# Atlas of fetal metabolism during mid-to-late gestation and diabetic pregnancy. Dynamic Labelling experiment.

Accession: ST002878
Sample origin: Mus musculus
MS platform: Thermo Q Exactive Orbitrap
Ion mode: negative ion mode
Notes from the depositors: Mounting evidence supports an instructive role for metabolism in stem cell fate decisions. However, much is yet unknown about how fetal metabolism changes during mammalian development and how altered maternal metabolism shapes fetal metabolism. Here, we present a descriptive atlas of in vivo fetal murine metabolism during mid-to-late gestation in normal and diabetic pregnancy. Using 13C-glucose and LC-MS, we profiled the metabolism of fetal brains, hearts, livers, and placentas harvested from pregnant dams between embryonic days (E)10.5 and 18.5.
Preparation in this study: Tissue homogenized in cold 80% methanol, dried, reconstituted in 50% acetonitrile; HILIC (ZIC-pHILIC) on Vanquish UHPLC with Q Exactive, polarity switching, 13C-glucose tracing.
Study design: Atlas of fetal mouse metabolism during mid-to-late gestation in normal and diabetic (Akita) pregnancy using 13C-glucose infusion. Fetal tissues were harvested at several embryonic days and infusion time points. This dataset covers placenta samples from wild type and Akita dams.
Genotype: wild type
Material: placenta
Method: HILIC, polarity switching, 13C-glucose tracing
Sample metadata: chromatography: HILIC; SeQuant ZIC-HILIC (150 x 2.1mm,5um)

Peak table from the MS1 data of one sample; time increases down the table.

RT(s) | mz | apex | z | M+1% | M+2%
430 | 185.0749 | 7.1e4 | - | - | -
430 | 405.8846 | 7.0e4 | - | - | -
430 | 373.1240 | 7.0e4 | - | - | -
430 | 273.0600 | 6.7e4 | - | - | -
430 | 126.0159 | 6.5e4 | - | - | -
430 | 141.0114 | 6.2e4 | - | - | -
430 | 367.9291 | 5.9e4 | - | - | -
430 | 304.1141 | 5.4e4 | - | - | -
430 | 341.1485 | 5.4e4 | - | - | -
430 | 291.9537 | 5.2e4 | - | - | -
430 | 248.9539 | 4.8e4 | - | - | -
430 | 312.8891 | 4.7e4 | - | - | -
433 | 328.0363 | 1.6e5 | - | - | -
433 | 344.8745 | 1.3e5 | - | - | -
433 | 266.0362 | 1.2e5 | - | - | -
433 | 168.9531 | 1.2e5 | - | - | -
433 | 190.9884 | 1.0e5 | - | - | -
433 | 246.9550 | 9.6e4 | - | - | -
433 | 137.9878 | 9.4e4 | - | - | -
433 | 290.1179 | 8.9e4 | - | - | -
433 | 296.0369 | 6.7e4 | - | - | -
433 | 140.0035 | 6.4e4 | - | - | -
433 | 96.9977 | 6.2e4 | - | - | -
433 | 140.9381 | 6.2e4 | - | - | -
433 | 328.9005 | 5.5e4 | - | - | -
433 | 215.0316 | 5.5e4 | - | - | -
433 | 143.0335 | 5.2e4 | - | - | -
433 | 306.9190 | 4.8e4 | - | - | -
433 | 300.8848 | 4.7e4 | - | - | -
433 | 125.9879 | 4.5e4 | - | - | -
433 | 116.9537 | 4.1e4 | - | - | -
433 | 400.8407 | 3.5e4 | - | - | -
433 | 349.1604 | 2.9e4 | - | - | -
436 | 204.9064 | 1.5e5 | - | - | -
436 | 469.0876 | 1.3e5 | - | - | -
436 | 188.1027 | 1.1e5 | - | - | -
436 | 270.8785 | 9.3e4 | - | - | -
436 | 74.9664 | 8.8e4 | - | - | -
436 | 145.0968 | 5.8e4 | - | - | -
436 | 190.8906 | 4.8e4 | - | - | -
436 | 209.0290 | 4.3e4 | - | - | -
436 | 161.9514 | 2.7e4 | - | - | -
440 | 141.9722 | 1.4e5 | - | - | -
440 | 188.0551 | 1.3e5 | - | - | -
440 | 264.1079 | 8.7e4 | - | - | -
440 | 72.0077 | 7.4e4 | - | - | -
440 | 169.0604 | 6.1e4 | - | - | -
440 | 195.0401 | 5.9e4 | - | - | -
440 | 187.1075 | 4.9e4 | - | - | -
440 | 130.9971 | 4.3e4 | - | - | -
440 | 202.1185 | 4.2e4 | - | - | -
440 | 139.0499 | 4.1e4 | - | - | -
440 | 116.9541 | 4.0e4 | - | - | -
440 | 341.8191 | 3.7e4 | - | - | -
440 | 141.9898 | 3.6e4 | - | - | -
440 | 199.9074 | 3.5e4 | - | - | -
440 | 443.1385 | 2.9e4 | - | - | -
440 | 514.6816 | 2.8e4 | - | - | -
440 | 84.0077 | 2.2e4 | - | - | -
443 | 272.0534 | 1.5e5 | - | - | -
443 | 183.0398 | 1.2e5 | - | - | -
443 | 247.0327 | 1.1e5 | - | - | -
443 | 160.0003 | 1.0e5 | - | - | -
443 | 227.9496 | 9.0e4 | - | - | -
443 | 363.8635 | 8.5e4 | - | - | -
443 | 135.0389 | 8.4e4 | - | - | -
443 | 203.9903 | 8.4e4 | - | - | -
443 | 353.0507 | 8.4e4 | - | - | -
443 | 142.0495 | 7.8e4 | - | - | -
443 | 309.8954 | 7.4e4 | - | - | -
443 | 231.0596 | 5.4e4 | - | - | -
443 | 133.0259 | 5.2e4 | - | - | -
443 | 445.8089 | 5.1e4 | - | - | -
443 | 213.0158 | 4.0e4 | - | - | -
443 | 279.9024 | 3.9e4 | - | - | -
443 | 205.9593 | 3.6e4 | - | - | -
443 | 310.0092 | 3.1e4 | - | - | -
443 | 225.0638 | 2.8e4 | - | - | -
443 | 381.9701 | 2.8e4 | - | - | -
443 | 238.8637 | 2.7e4 | - | - | -
443 | 291.9961 | 2.6e4 | - | - | -
443 | 287.8512 | 2.4e4 | - | - | -
443 | 281.2477 | 2.2e4 | - | - | -
443 | 174.9228 | 2.1e4 | - | - | -
446 | 236.0295 | 1.2e5 | - | - | -
446 | 225.0982 | 1.1e5 | - | - | -
446 | 156.0287 | 1.0e5 | - | - | -
446 | 343.0898 | 9.7e4 | - | - | -
446 | 307.9700 | 9.2e4 | - | - | -
446 | 267.9622 | 6.8e4 | - | - | -
446 | 140.0104 | 6.3e4 | - | - | -
446 | 196.0214 | 5.2e4 | - | - | -
446 | 260.8966 | 5.0e4 | - | - | -
446 | 343.9097 | 4.5e4 | - | - | -
446 | 410.0971 | 4.4e4 | - | - | -
446 | 249.9879 | 4.0e4 | - | - | -
446 | 423.0286 | 3.7e4 | - | - | -
446 | 144.0263 | 3.2e4 | - | - | -
446 | 301.9649 | 3.1e4 | - | - | -
446 | 272.8369 | 3.1e4 | - | - | -
446 | 250.0923 | 2.6e4 | - | - | -
446 | 136.9219 | 1.8e4 | - | - | -
449 | 298.0228 | 1.1e5 | - | - | -
449 | 512.6835 | 5.5e4 | - | - | -
449 | 144.0764 | 4.8e4 | - | - | -
449 | 327.9363 | 3.0e4 | - | - | -
449 | 277.9781 | 2.5e4 | - | - | -
449 | 228.0632 | 2.2e4 | - | - | -
449 | 134.9687 | 1.7e4 | - | - | -
449 | 162.9523 | 1.7e4 | - | - | -
452 | 196.9246 | 1.3e5 | - | - | -
452 | 168.0417 | 1.2e5 | - | - | -
452 | 260.0063 | 8.4e4 | - | - | -
452 | 162.9461 | 8.3e4 | - | - | -
452 | 131.0334 | 7.7e4 | - | - | -
452 | 496.7097 | 7.1e4 | - | - | -
452 | 144.9740 | 6.9e4 | - | - | -
452 | 382.0991 | 6.4e4 | - | - | -
452 | 295.0190 | 5.2e4 | - | - | -
452 | 152.9346 | 4.9e4 | - | - | -
452 | 419.9260 | 4.7e4 | - | - | -
452 | 316.0332 | 3.4e4 | - | - | -
452 | 125.9584 | 3.1e4 | - | - | -
452 | 116.9625 | 3.1e4 | - | - | -
452 | 180.9505 | 2.8e4 | - | - | -
452 | 261.9646 | 2.4e4 | - | - | -
452 | 166.0597 | 2.3e4 | - | - | -
452 | 132.8663 | 2.3e4 | - | - | -
452 | 245.9904 | 2.0e4 | - | - | -
452 | 141.9224 | 1.7e4 | - | - | -
452 | 282.0140 | 1.7e4 | - | - | -
455 | 152.0104 | 1.3e5 | - | - | -
455 | 95.9604 | 8.3e4 | - | - | -
455 | 190.0166 | 7.8e4 | - | - | -
455 | 115.0490 | 6.2e4 | - | - | -
455 | 227.9727 | 5.3e4 | - | - | -
455 | 192.9880 | 4.4e4 | - | - | -
455 | 118.9502 | 3.9e4 | - | - | -
455 | 148.0600 | 2.8e4 | - | - | -
455 | 136.9608 | 2.4e4 | - | - | -
455 | 96.9650 | 2.4e4 | - | - | -
455 | 98.9724 | 2.1e4 | - | - | -
455 | 458.7540 | 1.7e4 | - | - | -
455 | 221.1537 | 1.6e4 | - | - | -
458 | 252.0382 | 5.9e4 | - | - | -
458 | 372.0800 | 4.7e4 | - | - | -
458 | 316.1138 | 4.5e4 | - | - | -
458 | 229.0818 | 4.1e4 | - | - | -
458 | 123.9006 | 4.0e4 | - | - | -
458 | 306.0488 | 3.3e4 | - | - | -
458 | 140.0451 | 1.4e4 | - | - | -
458 | 554.6737 | 1.2e4 | - | - | -
462 | 480.1816 | 5.7e4 | - | - | -
462 | 382.5490 | 4.8e4 | - | - | -
462 | 185.0555 | 4.2e4 | - | - | -
462 | 274.0327 | 3.9e4 | - | - | -
462 | 416.7626 | 3.7e4 | - | - | -
462 | 498.7078 | 3.4e4 | - | - | -
465 | 208.9611 | 1.3e5 | - | - | -
465 | 212.0431 | 9.9e4 | - | - | -
465 | 174.0151 | 9.4e4 | - | - | -
465 | 312.0594 | 5.9e4 | - | - | -
465 | 196.0689 | 3.4e4 | - | - | -
465 | 536.7021 | 3.3e4 | - | - | -
465 | 552.6758 | 2.7e4 | - | - | -
465 | 618.6472 | 2.5e4 | - | - | -
465 | 766.1052 | 2.3e4 | - | - | -
465 | 602.6738 | 2.2e4 | - | - | -
465 | 239.0156 | 2.1e4 | - | - | -
465 | 423.7647 | 1.9e4 | - | - | -
468 | 211.0001 | 1.5e5 | - | - | -
468 | 253.0490 | 9.5e4 | - | - | -
468 | 398.7904 | 9.1e4 | - | - | -
468 | 203.9839 | 8.8e4 | - | - | -
468 | 173.0918 | 8.8e4 | - | - | -
468 | 480.7357 | 7.5e4 | - | - | -
468 | 186.9572 | 6.1e4 | - | - | -
468 | 596.0180 | 4.2e4 | - | - | -
468 | 138.9787 | 3.7e4 | - | - | -
468 | 269.8793 | 3.0e4 | - | - | -
468 | 520.7282 | 3.0e4 | - | - | -
468 | 188.0099 | 2.9e4 | - | - | -
468 | 482.7335 | 2.7e4 | - | - | -
468 | 126.0017 | 2.5e4 | - | - | -
468 | 407.7908 | 2.1e4 | - | - | -
468 | 94.9761 | 1.4e4 | - | - | -
471 | 509.0799 | 1.4e5 | 1 | 19 | -
471 | 342.8243 | 1.4e5 | - | - | -
471 | 258.0375 | 1.2e5 | - | - | -
471 | 416.0252 | 1.2e5 | - | - | -
471 | 154.9459 | 8.4e4 | - | - | -
471 | 171.0397 | 7.0e4 | - | - | -
471 | 587.0543 | 5.8e4 | - | - | -
471 | 184.9845 | 4.7e4 | - | - | -
471 | 122.0233 | 2.7e4 | - | - | -
471 | 400.7885 | 2.7e4 | - | - | -
471 | 461.9476 | 2.4e4 | - | - | -
471 | 262.8770 | 2.1e4 | - | - | -
471 | 477.9207 | 2.1e4 | - | - | -
471 | 401.0139 | 2.1e4 | - | - | -
471 | 325.8453 | 2.0e4 | - | - | -
471 | 166.0603 | 2.0e4 | - | - | -
471 | 230.0212 | 2.0e4 | - | - | -
471 | 466.7602 | 1.6e4 | - | - | -
471 | 94.9824 | 1.3e4 | - | - | -
475 | 360.9832 | 1.7e5 | - | - | -
475 | 99.0073 | 1.5e5 | - | - | -
475 | 154.0010 | 1.0e5 | - | - | -
475 | 136.9744 | 6.8e4 | - | - | -
475 | 154.9738 | 6.8e4 | - | - | -
475 | 138.0270 | 5.7e4 | - | - | -
475 | 464.7617 | 5.1e4 | - | - | -
475 | 216.1342 | 4.9e4 | - | - | -
475 | 216.0017 | 4.0e4 | - | - | -
475 | 138.9998 | 3.9e4 | - | - | -
475 | 382.9653 | 3.3e4 | - | - | -
475 | 571.0799 | 3.2e4 | - | - | -
475 | 344.8221 | 2.9e4 | - | - | -
475 | 448.1115 | 2.7e4 | - | - | -
475 | 504.7549 | 1.9e4 | - | - | -
475 | 132.0652 | 1.8e4 | - | - | -
475 | 391.8170 | 1.6e4 | - | - | -
475 | 580.0443 | 1.6e4 | - | - | -
478 | 247.9834 | 1.5e5 | - | - | -
478 | 232.0094 | 1.4e5 | - | - | -
478 | 120.9794 | 9.3e4 | - | - | -
478 | 192.0168 | 9.0e4 | - | - | -
478 | 345.0092 | 8.3e4 | - | - | -
478 | 326.8505 | 8.2e4 | - | - | -
478 | 80.9637 | 6.3e4 | - | - | -
478 | 382.8167 | 6.0e4 | - | - | -
478 | 426.1602 | 5.7e4 | - | - | -
478 | 287.9761 | 3.8e4 | - | - | -
478 | 130.0608 | 3.5e4 | - | - | -
478 | 280.0219 | 3.2e4 | - | - | -
478 | 366.8425 | 3.2e4 | - | - | -
478 | 448.7883 | 2.9e4 | - | - | -
478 | 206.9102 | 2.2e4 | - | - | -
478 | 383.1180 | 1.7e4 | - | - | -
478 | 169.0857 | 1.6e4 | - | - | -
478 | 425.1290 | 1.4e4 | - | - | -
481 | 172.9565 | 1.3e5 | - | - | -
481 | 666.0101 | 1.2e5 | - | - | -
481 | 113.0230 | 9.5e4 | - | - | -
481 | 681.9835 | 7.0e4 | - | - | -
481 | 244.9048 | 6.5e4 | - | - | -
481 | 278.0331 | 5.7e4 | - | - | -
481 | 687.9919 | 4.5e4 | - | - | -
481 | 455.1527 | 2.8e4 | - | - | -
481 | 310.8767 | 2.8e4 | - | - | -
481 | 127.0387 | 1.6e4 | - | - | -
481 | 114.9567 | 1.3e4 | - | - | -
485 | 612.0922 | 1.0e5 | - | - | -
485 | 396.1131 | 9.5e4 | - | - | -
485 | 427.0408 | 9.0e4 | - | - | -
485 | 221.0655 | 8.0e4 | - | - | -
485 | 635.1198 | 6.9e4 | - | - | -
485 | 341.1077 | 5.8e4 | - | - | -
485 | 650.0357 | 4.9e4 | - | - | -
485 | 651.0937 | 4.8e4 | - | - | -
485 | 305.5427 | 3.2e4 | - | - | -
485 | 246.1450 | 2.9e4 | - | - | -
485 | 102.0263 | 2.4e4 | - | - | -
485 | 313.0433 | 2.2e4 | - | - | -
485 | 151.5192 | 2.1e4 | - | - | -
485 | 199.0962 | 1.5e4 | - | - | -
488 | 283.9312 | 1.1e5 | - | - | -
488 | 299.9049 | 1.0e5 | - | - | -
488 | 198.0524 | 1.0e5 | - | - | -
488 | 103.0386 | 1.0e5 | - | - | -
488 | 130.0213 | 8.0e4 | - | - | -
488 | 233.0768 | 7.7e4 | - | - | -
488 | 377.0843 | 6.2e4 | - | - | -
488 | 233.9329 | 5.4e4 | - | - | -
488 | 339.8972 | 5.4e4 | - | - | -
488 | 606.0207 | 4.5e4 | - | - | -
488 | 323.9233 | 4.3e4 | - | - | -
488 | 243.0475 | 4.0e4 | - | - | -
488 | 239.0333 | 4.0e4 | - | - | -
488 | 168.9893 | 3.6e4 | - | - | -
488 | 114.9348 | 2.8e4 | - | - | -
488 | 179.9644 | 2.4e4 | - | - | -
488 | 97.0281 | 2.1e4 | - | - | -
488 | 588.0734 | 2.1e4 | - | - | -
488 | 107.0430 | 1.7e4 | - | - | -
488 | 243.9385 | 1.7e4 | - | - | -
488 | 177.0392 | 1.6e4 | - | - | -
488 | 281.0871 | 1.4e4 | - | - | -
492 | 482.1262 | 1.5e5 | - | - | -
492 | 217.9591 | 1.5e5 | - | - | -
492 | 362.9494 | 9.3e4 | - | - | -
492 | 260.0879 | 8.1e4 | - | - | -
492 | 202.0709 | 7.7e4 | - | - | -
492 | 194.9046 | 7.5e4 | - | - | -
492 | 769.0733 | 7.5e4 | - | - | -
492 | 378.9234 | 7.0e4 | - | - | -
492 | 226.9594 | 5.3e4 | - | - | -
492 | 267.9572 | 4.9e4 | - | - | -
492 | 195.9769 | 4.7e4 | - | - | -
492 | 402.9416 | 4.3e4 | - | - | -
492 | 626.9765 | 3.6e4 | - | - | -
492 | 295.8889 | 2.9e4 | - | - | -
492 | 329.0544 | 2.1e4 | - | - | -
492 | 404.1031 | 2.0e4 | - | - | -
492 | 331.0706 | 1.8e4 | - | - | -
492 | 189.0759 | 1.8e4 | - | - | -
492 | 187.0602 | 1.7e4 | - | - | -
492 | 323.0768 | 1.5e4 | - | - | -
492 | 386.1809 | 1.4e4 | - | - | -
495 | 180.0030 | 1.6e5 | - | - | -
495 | 351.0983 | 1.6e5 | - | - | -
495 | 589.0211 | 1.3e5 | - | - | -
495 | 201.9850 | 1.2e5 | - | - | -
495 | 279.9151 | 1.1e5 | - | - | -
495 | 444.0301 | 1.1e5 | - | - | -
495 | 481.9859 | 1.0e5 | - | - | -
495 | 466.0120 | 1.0e5 | - | - | -
495 | 263.9412 | 1.0e5 | - | - | -
495 | 295.9654 | 8.2e4 | - | - | -
495 | 425.9905 | 6.6e4 | - | - | -
495 | 141.0075 | 6.6e4 | - | - | -
495 | 346.9754 | 6.3e4 | - | - | -
495 | 194.9956 | 6.0e4 | - | - | -
495 | 210.9854 | 5.9e4 | - | - | -
495 | 426.0448 | 5.7e4 | - | - | -
495 | 221.0591 | 5.7e4 | - | - | -
495 | 604.9951 | 5.4e4 | - | - | -
495 | 201.0504 | 5.0e4 | - | - | -
495 | 487.9946 | 4.0e4 | - | - | -
495 | 611.0025 | 3.7e4 | - | - | -
495 | 469.9842 | 3.4e4 | - | - | -
495 | 368.0502 | 3.3e4 | - | - | -
495 | 239.9668 | 2.5e4 | - | - | -
495 | 197.9692 | 2.4e4 | - | - | -
495 | 223.9930 | 2.3e4 | - | - | -
495 | 337.0766 | 2.1e4 | - | - | -
495 | 148.0422 | 2.1e4 | - | - | -
495 | 96.9586 | 2.0e4 | - | - | -
495 | 276.0828 | 1.7e4 | - | - | -
498 | 290.9668 | 1.6e5 | - | - | -
498 | 266.0873 | 1.3e5 | - | - | -
498 | 422.9703 | 1.2e5 | - | - | -
498 | 400.9882 | 1.0e5 | - | - | -
498 | 241.9591 | 8.3e4 | - | - | -
498 | 438.9439 | 7.4e4 | - | - | -
498 | 231.0264 | 6.7e4 | - | - | -
498 | 316.0427 | 6.6e4 | - | - | -
498 | 105.0179 | 6.1e4 | - | - | -
498 | 163.0234 | 4.8e4 | - | - | -
498 | 260.1239 | 4.4e4 | - | - | -
498 | 281.9516 | 4.2e4 | - | - | -
498 | 246.0722 | 4.0e4 | - | - | -
498 | 103.0023 | 3.9e4 | - | - | -
498 | 467.0890 | 3.4e4 | - | - | -
498 | 228.0616 | 2.3e4 | - | - | -
498 | 144.1097 | 1.9e4 | - | - | -
498 | 374.2437 | 1.6e4 | - | - | -
498 | 199.1327 | 1.5e4 | - | - | -
498 | 125.0957 | 1.5e4 | - | - | -
501 | 314.0178 | 1.6e5 | - | - | -
501 | 275.9436 | 1.3e5 | - | - | -
501 | 622.0671 | 9.1e4 | 1 | 22 | -
501 | 545.9788 | 9.1e4 | - | - | -
501 | 96.9644 | 5.4e4 | - | - | -
501 | 319.9073 | 4.8e4 | - | - | -
501 | 373.9201 | 3.3e4 | - | - | -
501 | 310.5301 | 3.1e4 | - | - | -
501 | 232.0209 | 2.2e4 | - | - | -
505 | 136.0225 | 1.7e5 | 1 | 10 | -
505 | 357.9463 | 1.2e5 | - | - | -
505 | 379.9282 | 1.1e5 | - | - | -
505 | 395.9018 | 5.7e4 | - | - | -
505 | 303.9335 | 4.9e4 | - | - | -
505 | 174.9167 | 3.2e4 | - | - | -
505 | 515.8605 | 2.8e4 | - | - | -
505 | 401.9100 | 2.6e4 | - | - | -
505 | 335.9645 | 1.9e4 | - | - | -
505 | 417.8842 | 1.9e4 | - | - | -
505 | 185.0749 | 1.6e4 | - | - | -
508 | 746.2818 | 8.3e4 | - | - | -
508 | 236.8726 | 8.2e4 | - | - | -
508 | 232.9012 | 8.0e4 | - | - | -
508 | 252.9722 | 7.8e4 | - | - | -
508 | 296.1216 | 6.0e4 | - | - | -
508 | 499.8868 | 5.9e4 | - | - | -
508 | 118.0122 | 5.7e4 | - | - | -
508 | 372.1163 | 5.1e4 | - | - | -
508 | 477.9046 | 5.0e4 | - | - | -
508 | 575.8812 | 4.2e4 | - | - | -
508 | 420.0203 | 3.7e4 | - | - | -
508 | 597.8628 | 3.6e4 | - | - | -
508 | 145.0504 | 3.3e4 | - | - | -
508 | 619.8447 | 2.5e4 | - | - | -
508 | 635.8193 | 2.5e4 | - | - | -
508 | 613.8371 | 2.2e4 | - | - | -
508 | 214.8907 | 1.8e4 | - | - | -
508 | 72.0158 | 1.6e4 | - | - | -
508 | 122.0314 | 1.5e4 | - | - | -
511 | 136.9607 | 1.6e5 | - | - | -
511 | 434.8625 | 1.3e5 | - | - | -
